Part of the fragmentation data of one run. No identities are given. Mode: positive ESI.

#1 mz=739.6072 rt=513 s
Mass = 146.9823 184.0735 381.2985 382.3013 537.5282 683.5001 736.4996 736.9946 737.5002 737.9957
rel. int. = 31 73 1000 211 32 72 263 190 122 53

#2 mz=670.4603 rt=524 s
Mass = 117.0907 184.0744 283.2641 311.2938 312.2971 465.2394 670.4580
rel. int. = 25 26 34 41 14 14 1000

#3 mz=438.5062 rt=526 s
Mass = 184.0741 339.3272 438.5060
rel. int. = 43 71 1000

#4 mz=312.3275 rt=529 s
Mass = 88.0755 312.3259
rel. int. = 242 1000

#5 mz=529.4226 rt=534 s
Mass = 143.1051 311.2949 465.2356 527.3834 529.4233
rel. int. = 18 50 13 18 1000

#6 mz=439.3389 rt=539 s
Mass = 339.3298 437.1934 439.3394
rel. int. = 94 45 1000

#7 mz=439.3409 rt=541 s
Mass = 339.3294 340.3354 437.1952 439.3403
rel. int. = 377 142 444 1000

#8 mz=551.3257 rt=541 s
Mass = 549.3816 549.4440 551.3277
rel. int. = 55 66 1000

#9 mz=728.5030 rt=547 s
Mass = 184.0736 277.2133 320.8618 362.2812 389.2526 585.5038 589.4797 725.1394 726.4965 728.4997
rel. int. = 166 24 22 18 21 20 53 17 24 1000

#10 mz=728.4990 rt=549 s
Mass = 157.1046 184.0494 184.0741 226.9505 277.2177 339.2875 362.2888 505.3310 585.4858 586.4854 685.4305 710.1180 725.5045 728.4995
rel. int. = 14 15 108 21 18 18 14 19 22 13 14 15 17 1000

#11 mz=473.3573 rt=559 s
Mass = 118.9718 361.1924 455.3484 456.3495 457.3563 471.3445 473.3591
rel. int. = 56 32 1000 306 39 63 112

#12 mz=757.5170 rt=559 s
Mass = 146.9816 184.0738 185.0753 757.5210
rel. int. = 32 863 32 1000

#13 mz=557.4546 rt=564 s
Mass = 216.9222 226.9509 240.9154 308.9068 330.8915 537.4291 538.4127 555.3705 555.4391 557.4540
rel. int. = 63 58 65 53 52 118 67 56 408 1000

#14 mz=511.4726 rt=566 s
Mass = 85.0293 95.0875 109.1012 121.1015 133.1019 147.1192 445.3345 457.4439 508.5825 509.2162 509.3142 509.5393 509.5782
rel. int. = 40 81 36 59 47 41 58 39 186 69 1000 45 143

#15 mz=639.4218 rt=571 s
Mass = 283.2610 458.8397 639.4224
rel. int. = 78 72 1000

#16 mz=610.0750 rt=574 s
Mass = 104.1068 164.9252 184.0738 200.9522 282.2806 283.2641 310.3095 425.4005 473.3688 555.4390 590.4603 608.4628 610.0786
rel. int. = 148 62 401 72 54 95 59 95 90 68 86 221 1000

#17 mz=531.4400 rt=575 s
Mass = 158.9622 169.9859 226.9507 529.4196 531.4400
rel. int. = 60 39 41 59 1000

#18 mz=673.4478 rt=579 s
Mass = 184.0749 226.9509 265.9627 471.3476 539.3286 629.3743 670.4183 671.4293 671.4794 673.4463
rel. int. = 263 120 111 117 65 114 126 315 345 1000

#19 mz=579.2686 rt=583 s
Mass = 142.9383 164.9209 166.9213 262.2513 576.4984 577.4004 577.5013
rel. int. = 304 1000 38 30 459 33 258

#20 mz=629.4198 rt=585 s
Mass = 158.9619 164.9193 226.9512 492.3041 571.3723 626.3925 626.5122 627.4734 629.4213
rel. int. = 78 54 114 59 79 46 79 45 1000

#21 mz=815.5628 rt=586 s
Mass = 146.9822 164.9198 184.0726 185.0768 207.9980 627.5334 628.5358 629.5431 673.5180 753.5300 811.6000 812.5203 813.6031 815.5623
rel. int. = 92 29 542 43 84 32 29 33 53 47 61 35 31 1000

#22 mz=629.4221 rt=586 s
Mass = 226.9517 429.3313 571.3753 572.3782 626.5124 627.4718 627.9131 629.4204
rel. int. = 149 102 166 56 66 126 76 1000

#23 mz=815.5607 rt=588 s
Mass = 146.9804 184.0735 185.0771 207.9998 628.5304 629.5417 673.5163 674.5222 753.5424 811.5997 812.5222 812.6115 813.5197 815.5623
rel. int. = 74 430 44 69 29 55 66 34 34 51 61 56 28 1000

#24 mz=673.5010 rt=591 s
Mass = 184.0703 265.9621 335.2213 391.2390 473.3538 670.4246 671.4896 671.6815 673.5025
rel. int. = 27 39 81 34 25 23 44 21 1000

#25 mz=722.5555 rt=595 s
Mass = 142.9355 184.0732 226.9532 311.2912 540.4798 655.4919 664.4627 665.4679 719.4350 722.5533
rel. int. = 30 192 108 27 86 27 53 37 26 1000

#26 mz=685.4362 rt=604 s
Mass = 184.0742 311.2970 312.3012 398.3625 682.4778 682.6267 682.7943 683.1265 683.4617 683.5483 683.6348 683.7993 685.4356
rel. int. = 105 190 58 56 67 89 328 389 435 34 65 151 1000

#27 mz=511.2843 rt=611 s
Mass = 90.9777 142.9388 160.9460 508.5865 509.5797
rel. int. = 54 1000 55 277 96

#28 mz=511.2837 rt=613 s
Mass = 142.9383 158.9637 160.9488 264.2683 492.5501 508.5284 508.5824 509.5846
rel. int. = 1000 53 64 287 90 90 271 125

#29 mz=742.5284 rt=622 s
Mass = 255.2341 265.9610 283.2632 284.2668 311.2981 312.2929 340.3225 368.3586 380.3174 536.3418 599.5039 600.5035 699.4089 742.5249
rel. int. = 273 113 1000 185 436 147 378 98 100 113 284 98 137 703

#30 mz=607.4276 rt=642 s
Mass = 129.9886 158.9659 197.9780 226.9523 265.9630 539.4408 540.4457 541.4467
rel. int. = 116 68 45 119 128 1000 334 58

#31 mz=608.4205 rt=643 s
Mass = 90.9767 129.9880 158.9644 197.9762 200.9521 226.9519 265.9622 537.3415 539.3792 539.4420 540.4454 541.4442 605.4263 608.4213
rel. int. = 44 93 123 45 71 100 89 25 29 661 205 47 23 1000

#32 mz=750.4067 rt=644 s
Mass = 709.3815 710.3853 711.3810 712.3842
rel. int. = 1000 434 496 191

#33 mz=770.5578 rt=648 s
Mass = 158.9639 226.9521 283.2636 284.2689 311.2961 312.2979 340.3243 362.9281 368.3509 369.3546 380.3141 408.3443 646.5786 770.5584
rel. int. = 66 418 912 126 826 236 314 65 352 71 83 84 104 1000

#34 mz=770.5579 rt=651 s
Mass = 158.9622 226.9511 283.2634 284.2677 311.2958 312.2986 340.3208 362.9282 368.3543 369.3533 380.3134 430.9136 565.4627 770.5574
rel. int. = 100 970 708 154 697 236 305 244 409 112 101 148 126 1000

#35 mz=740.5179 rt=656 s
Mass = 95.0852 109.1016 129.9879 158.9656 203.1793 226.9495 265.9617 313.2764 314.2799 330.2783 536.3380 599.5031 600.5046 601.5116
rel. int. = 42 58 57 82 82 167 123 411 85 77 76 1000 491 84

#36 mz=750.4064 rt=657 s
Mass = 119.0850 279.2684 364.2636 385.2733 386.2797 709.3815 710.3824 711.3820 712.3839 713.3842
rel. int. = 31 30 83 355 71 1000 476 486 186 40

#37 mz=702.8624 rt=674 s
Mass = 90.9766 129.9870 158.9641 184.0744 226.9518 227.9538 265.9621 294.9381 362.9270 430.9121 631.4127 632.4187 700.5719
rel. int. = 94 32 262 44 1000 67 49 42 138 63 49 39 45

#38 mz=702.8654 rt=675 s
Mass = 90.9746 129.9894 158.9650 226.9520 227.9575 294.9435 362.9245 430.9099
rel. int. = 53 37 237 1000 36 55 146 30

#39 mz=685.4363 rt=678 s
Mass = 682.4711 685.4368
rel. int. = 5 1000

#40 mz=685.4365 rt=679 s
Mass = 685.4365
rel. int. = 1000

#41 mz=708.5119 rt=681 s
Mass = 158.9668 226.9521 495.2674 496.2714 551.3281 552.3290 553.3344 607.3124 607.3920 608.3934 609.3955 663.4541 664.4631 665.4654
rel. int. = 61 71 640 241 875 341 63 53 1000 405 128 977 422 126

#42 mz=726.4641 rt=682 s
Mass = 685.4370 686.4402 687.4429
rel. int. = 1000 493 106

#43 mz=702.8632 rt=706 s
Mass = 90.9770 158.9644 226.9520 227.9524 265.9620 294.9400 362.9268 430.9182
rel. int. = 73 205 1000 34 34 62 172 44

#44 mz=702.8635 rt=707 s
Mass = 90.9770 158.9648 226.9514 227.9517 294.9408 362.9283 430.9138
rel. int. = 87 268 1000 37 45 129 57

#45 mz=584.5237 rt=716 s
Mass = 90.9754 158.9642 199.1689 226.9523 227.2008 243.9431 255.2328 256.2351 283.2633 284.2676 311.2968 312.2980 520.3405 584.5246
rel. int. = 52 192 327 314 111 111 1000 191 252 80 275 101 61 309

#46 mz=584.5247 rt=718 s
Mass = 90.9763 158.9650 199.1694 226.9520 227.1995 243.9435 255.2325 256.2337 283.2645 284.2688 311.2966 312.2937 520.3411 584.5246
rel. int. = 102 219 268 376 166 65 1000 236 303 62 282 52 85 344

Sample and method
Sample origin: Mus musculus
MS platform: impact
Study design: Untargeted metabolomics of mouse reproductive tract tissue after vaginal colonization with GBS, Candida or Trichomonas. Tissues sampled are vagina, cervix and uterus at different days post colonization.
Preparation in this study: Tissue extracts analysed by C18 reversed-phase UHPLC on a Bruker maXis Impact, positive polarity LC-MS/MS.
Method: C18 RP-UHPLC positive maXis Impact
Material: cervix
Accession: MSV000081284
